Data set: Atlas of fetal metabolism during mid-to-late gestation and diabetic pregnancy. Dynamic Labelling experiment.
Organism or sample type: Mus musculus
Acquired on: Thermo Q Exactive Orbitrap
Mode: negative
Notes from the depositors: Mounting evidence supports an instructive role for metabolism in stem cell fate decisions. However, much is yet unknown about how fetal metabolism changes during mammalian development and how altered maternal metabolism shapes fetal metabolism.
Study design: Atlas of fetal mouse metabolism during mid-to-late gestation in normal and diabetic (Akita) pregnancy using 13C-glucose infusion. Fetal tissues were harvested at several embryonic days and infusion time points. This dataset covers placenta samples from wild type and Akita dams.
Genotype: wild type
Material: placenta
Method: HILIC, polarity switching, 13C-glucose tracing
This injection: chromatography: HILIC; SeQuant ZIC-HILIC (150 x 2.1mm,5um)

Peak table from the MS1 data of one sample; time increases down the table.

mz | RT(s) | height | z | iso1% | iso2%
89.0424 | 459 | 3.7e4 | - | - | -
214.9687 | 459 | 3.1e4 | - | - | -
232.9795 | 459 | 2.6e4 | - | - | -
254.9615 | 459 | 2.0e4 | - | - | -
766.1052 | 459 | 1.3e4 | - | - | -
145.9819 | 459 | 1.1e4 | - | - | -
196.0212 | 463 | 1.4e5 | - | - | -
480.1809 | 463 | 9.3e4 | 1 | 22 | -
80.9636 | 463 | 6.8e4 | - | - | -
236.0636 | 463 | 5.5e4 | - | - | -
356.1057 | 463 | 5.1e4 | - | - | -
258.0583 | 463 | 4.0e4 | - | - | -
162.0756 | 463 | 3.2e4 | - | - | -
295.9879 | 463 | 1.8e4 | - | - | -
228.9304 | 466 | 1.4e5 | - | - | -
171.0394 | 466 | 1.3e5 | - | - | -
162.9589 | 466 | 1.0e5 | - | - | -
188.9377 | 466 | 1.0e5 | - | - | -
509.0790 | 466 | 1.0e5 | - | - | -
154.9457 | 466 | 9.9e4 | - | - | -
196.0686 | 466 | 9.3e4 | - | - | -
140.9764 | 466 | 7.6e4 | - | - | -
169.0101 | 466 | 7.4e4 | - | - | -
168.0232 | 466 | 6.8e4 | - | - | -
416.0245 | 466 | 4.6e4 | - | - | -
294.9022 | 466 | 4.5e4 | - | - | -
206.9485 | 466 | 3.4e4 | - | - | -
334.8945 | 466 | 3.3e4 | - | - | -
147.0331 | 466 | 3.0e4 | - | - | -
204.9119 | 466 | 2.8e4 | - | - | -
382.5484 | 466 | 2.3e4 | - | - | -
166.0600 | 466 | 2.0e4 | - | - | -
184.9664 | 466 | 2.0e4 | - | - | -
138.9398 | 466 | 1.8e4 | - | - | -
166.9557 | 466 | 1.7e4 | - | - | -
99.0072 | 469 | 1.6e5 | - | - | -
150.0326 | 469 | 1.3e5 | - | - | -
172.9563 | 469 | 1.2e5 | - | - | -
345.0088 | 469 | 9.4e4 | - | - | -
251.0023 | 469 | 8.7e4 | - | - | -
188.0095 | 469 | 6.5e4 | - | - | -
170.9832 | 469 | 4.7e4 | - | - | -
304.0340 | 469 | 4.3e4 | - | - | -
268.0848 | 469 | 4.0e4 | - | - | -
150.9929 | 469 | 3.3e4 | - | - | -
194.9043 | 469 | 3.1e4 | - | - | -
280.0206 | 469 | 2.7e4 | - | - | -
108.0109 | 469 | 2.3e4 | - | - | -
125.8985 | 469 | 1.5e4 | - | - | -
272.0018 | 472 | 1.7e5 | - | - | -
313.0429 | 472 | 1.3e5 | - | - | -
253.9911 | 472 | 1.2e5 | - | - | -
293.9837 | 472 | 1.2e5 | - | - | -
239.0329 | 472 | 1.1e5 | - | - | -
278.0326 | 472 | 1.0e5 | - | - | -
443.0445 | 472 | 1.0e5 | - | - | -
138.0268 | 472 | 4.5e4 | - | - | -
348.1394 | 472 | 3.3e4 | - | - | -
189.9870 | 472 | 3.0e4 | - | - | -
211.9984 | 472 | 2.9e4 | - | - | -
230.0210 | 472 | 2.8e4 | - | - | -
121.0003 | 472 | 2.8e4 | - | - | -
242.0770 | 472 | 1.8e4 | - | - | -
116.0449 | 475 | 1.4e5 | - | - | -
839.0882 | 475 | 1.3e5 | - | - | -
130.0605 | 475 | 1.1e5 | - | - | -
216.1338 | 475 | 7.0e4 | - | - | -
102.9687 | 475 | 5.8e4 | - | - | -
343.0182 | 475 | 4.9e4 | - | - | -
511.1041 | 475 | 4.7e4 | - | - | -
817.1056 | 475 | 3.5e4 | - | - | -
190.9712 | 475 | 2.5e4 | - | - | -
313.0027 | 475 | 2.2e4 | - | - | -
246.1447 | 475 | 2.1e4 | - | - | -
297.2420 | 475 | 1.4e4 | - | - | -
253.0487 | 478 | 1.7e5 | - | - | -
282.0373 | 478 | 1.2e5 | - | - | -
427.0399 | 478 | 1.0e5 | - | - | -
243.0472 | 478 | 8.8e4 | - | - | -
426.1597 | 478 | 7.0e4 | - | - | -
151.5190 | 478 | 4.7e4 | - | - | -
383.1176 | 478 | 3.0e4 | - | - | -
533.1338 | 478 | 2.2e4 | - | - | -
769.0721 | 482 | 1.8e5 | 1 | 27 | -
635.1190 | 482 | 1.3e5 | - | - | -
267.9568 | 482 | 7.0e4 | - | - | -
306.0651 | 482 | 5.6e4 | - | - | -
377.0835 | 482 | 5.1e4 | - | - | -
776.1371 | 482 | 4.2e4 | - | - | -
588.0723 | 482 | 4.1e4 | - | - | -
307.9491 | 482 | 2.9e4 | - | - | -
232.9233 | 482 | 2.7e4 | - | - | -
276.0822 | 482 | 2.6e4 | - | - | -
281.0864 | 482 | 2.3e4 | - | - | -
331.0703 | 482 | 2.3e4 | - | - | -
792.0568 | 482 | 2.3e4 | - | - | -
329.0287 | 482 | 2.1e4 | - | - | -
379.0807 | 482 | 2.0e4 | - | - | -
466.0114 | 486 | 1.6e5 | - | - | -
444.0297 | 486 | 1.5e5 | - | - | -
351.0458 | 486 | 1.5e5 | - | - | -
221.0651 | 486 | 1.4e5 | 1 | 13 | -
201.9847 | 486 | 1.3e5 | - | - | -
260.0876 | 486 | 1.3e5 | - | - | -
217.9876 | 486 | 1.2e5 | - | - | -
346.9750 | 486 | 8.9e4 | - | - | -
395.0095 | 486 | 8.0e4 | - | - | -
210.9852 | 486 | 7.1e4 | - | - | -
295.9650 | 486 | 7.0e4 | - | - | -
201.0502 | 486 | 6.8e4 | - | - | -
448.1108 | 486 | 6.7e4 | - | - | -
122.0231 | 486 | 6.1e4 | - | - | -
607.0315 | 486 | 5.5e4 | - | - | -
629.0132 | 486 | 4.7e4 | - | - | -
323.0762 | 486 | 4.5e4 | - | - | -
404.9589 | 486 | 4.4e4 | - | - | -
166.0130 | 486 | 4.0e4 | - | - | -
148.0500 | 486 | 3.4e4 | - | - | -
324.9933 | 486 | 3.3e4 | - | - | -
160.0235 | 486 | 3.2e4 | - | - | -
197.9689 | 486 | 2.9e4 | - | - | -
329.0538 | 486 | 2.7e4 | - | - | -
213.0762 | 486 | 1.9e4 | - | - | -
352.1013 | 486 | 1.9e4 | - | - | -
188.0337 | 486 | 1.8e4 | - | - | -
223.9928 | 486 | 1.7e4 | - | - | -
140.0448 | 486 | 1.7e4 | - | - | -
169.0855 | 486 | 1.5e4 | - | - | -
127.0384 | 486 | 1.5e4 | - | - | -
290.9664 | 489 | 1.8e5 | - | - | -
589.0203 | 489 | 1.6e5 | - | - | -
78.9554 | 489 | 8.7e4 | - | - | -
198.0521 | 489 | 8.0e4 | - | - | -
138.9784 | 489 | 8.0e4 | - | - | -
340.9957 | 489 | 6.6e4 | - | - | -
611.0015 | 489 | 6.2e4 | - | - | -
123.9004 | 489 | 4.1e4 | - | - | -
469.9838 | 489 | 3.5e4 | - | - | -
747.2645 | 489 | 3.4e4 | - | - | -
368.0497 | 489 | 3.3e4 | - | - | -
585.0480 | 489 | 2.9e4 | - | - | -
290.0980 | 489 | 2.9e4 | - | - | -
503.9971 | 489 | 2.7e4 | - | - | -
106.5055 | 489 | 2.5e4 | - | - | -
228.0264 | 489 | 2.5e4 | - | - | -
156.0108 | 489 | 1.8e4 | - | - | -
140.0043 | 492 | 1.8e5 | - | - | -
170.9953 | 492 | 1.7e5 | - | - | -
263.9408 | 492 | 1.2e5 | - | - | -
105.0177 | 492 | 9.8e4 | - | - | -
231.0260 | 492 | 9.7e4 | - | - | -
78.9550 | 492 | 6.7e4 | - | - | -
140.0027 | 492 | 5.9e4 | - | - | -
281.9513 | 492 | 5.2e4 | - | - | -
246.0718 | 492 | 4.6e4 | - | - | -
103.0021 | 492 | 4.5e4 | - | - | -
228.0611 | 492 | 4.1e4 | - | - | -
426.0442 | 492 | 3.9e4 | - | - | -
323.0601 | 492 | 2.8e4 | - | - | -
303.0931 | 492 | 2.5e4 | - | - | -
177.9661 | 492 | 2.5e4 | - | - | -
125.0227 | 492 | 2.3e4 | - | - | -
426.0588 | 492 | 2.2e4 | - | - | -
281.2473 | 492 | 2.2e4 | - | - | -
280.0119 | 492 | 1.8e4 | - | - | -
138.0544 | 492 | 1.7e4 | - | - | -
351.0978 | 495 | 1.6e5 | - | - | -
439.0836 | 495 | 1.4e5 | - | - | -
141.0073 | 495 | 1.0e5 | - | - | -
163.0231 | 495 | 8.0e4 | - | - | -
542.0061 | 495 | 5.5e4 | - | - | -
316.0423 | 495 | 5.4e4 | - | - | -
663.0450 | 495 | 4.6e4 | - | - | -
302.0631 | 495 | 2.6e4 | - | - | -
318.9852 | 495 | 2.5e4 | - | - | -
371.1110 | 495 | 2.3e4 | - | - | -
158.1251 | 495 | 1.9e4 | - | - | -
139.0497 | 495 | 1.9e4 | - | - | -
148.0420 | 495 | 1.8e4 | - | - | -
357.9458 | 499 | 1.6e5 | - | - | -
422.9698 | 499 | 1.6e5 | - | - | -
266.0869 | 499 | 1.4e5 | - | - | -
622.0660 | 499 | 1.0e5 | - | - | -
158.9235 | 499 | 8.2e4 | - | - | -
78.9552 | 499 | 7.5e4 | - | - | -
545.9781 | 499 | 7.5e4 | - | - | -
326.9873 | 499 | 6.1e4 | - | - | -
563.9878 | 499 | 6.0e4 | - | - | -
523.9964 | 499 | 6.0e4 | - | - | -
297.9540 | 499 | 5.8e4 | - | - | -
498.9642 | 499 | 5.3e4 | - | - | -
661.9643 | 499 | 5.2e4 | - | - | -
221.0588 | 499 | 4.2e4 | - | - | -
618.9218 | 499 | 3.5e4 | - | - | -
370.0292 | 499 | 3.5e4 | - | - | -
279.9433 | 499 | 3.1e4 | - | - | -
325.0760 | 499 | 3.1e4 | - | - | -
267.0721 | 499 | 3.0e4 | - | - | -
140.0280 | 499 | 2.8e4 | - | - | -
407.1054 | 499 | 2.4e4 | - | - | -
